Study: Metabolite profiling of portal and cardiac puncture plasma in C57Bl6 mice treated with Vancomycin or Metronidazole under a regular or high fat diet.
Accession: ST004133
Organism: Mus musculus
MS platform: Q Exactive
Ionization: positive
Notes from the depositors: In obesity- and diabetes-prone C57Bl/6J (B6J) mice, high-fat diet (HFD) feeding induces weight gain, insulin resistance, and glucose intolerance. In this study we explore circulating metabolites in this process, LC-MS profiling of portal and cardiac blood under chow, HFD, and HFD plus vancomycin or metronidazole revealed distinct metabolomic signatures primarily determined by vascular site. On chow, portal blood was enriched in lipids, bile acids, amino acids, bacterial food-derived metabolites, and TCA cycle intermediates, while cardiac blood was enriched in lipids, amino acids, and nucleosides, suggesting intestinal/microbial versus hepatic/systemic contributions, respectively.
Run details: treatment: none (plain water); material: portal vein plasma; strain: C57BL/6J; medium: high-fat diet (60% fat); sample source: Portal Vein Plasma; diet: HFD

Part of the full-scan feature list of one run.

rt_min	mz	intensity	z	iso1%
8.67	170.048	2.3e5	-	-
8.68	114.558	2.3e6	-	-
8.68	95.043	2.1e6	-	-
8.68	94.545	1.6e6	-	-
8.68	94.546	8.6e5	-	-
8.68	243.995	8.3e5	1	17
8.68	123.040	6.0e5	1	15
8.68	103.050	5.2e5	-	-
8.68	152.032	3.8e5	-	-
8.68	100.111	2.7e5	-	-
8.68	585.355	2.6e5	-	-
8.68	115.557	2.5e5	-	-
8.68	105.073	2.4e5	-	-
8.68	94.543	2.1e5	-	-
8.68	155.029	2.0e5	-	-
8.68	115.058	1.9e5	-	-
8.68	357.975	1.9e5	-	-
8.68	146.029	7.1e5	1	17
8.68	223.987	7.1e5	1	24
8.68	194.059	6.5e5	-	-
8.68	291.974	6.2e5	1	25
8.68	82.013	4.5e5	-	-
8.68	268.959	4.2e5	-	-
8.68	355.977	3.8e5	-	-
8.68	177.995	2.4e5	-	-
8.69	378.993	2.1e5	-	-
8.69	152.038	2.3e6	-	-
8.69	112.006	1.5e6	-	-
8.69	276.117	4.9e5	1	16
8.69	85.027	3.0e5	-	-
8.69	91.542	2.1e5	-	-
8.69	244.211	2.5e6	-	-
8.69	111.009	1.4e6	-	-
8.70	104.106	1.3e6	-	-
8.70	151.028	4.0e5	-	-
8.71	245.215	3.5e5	-	-
8.72	205.120	1.2e6	-	-
8.72	145.049	6.7e5	1	10
8.72	85.028	7.5e5	-	-
8.73	239.147	2.6e5	-	-
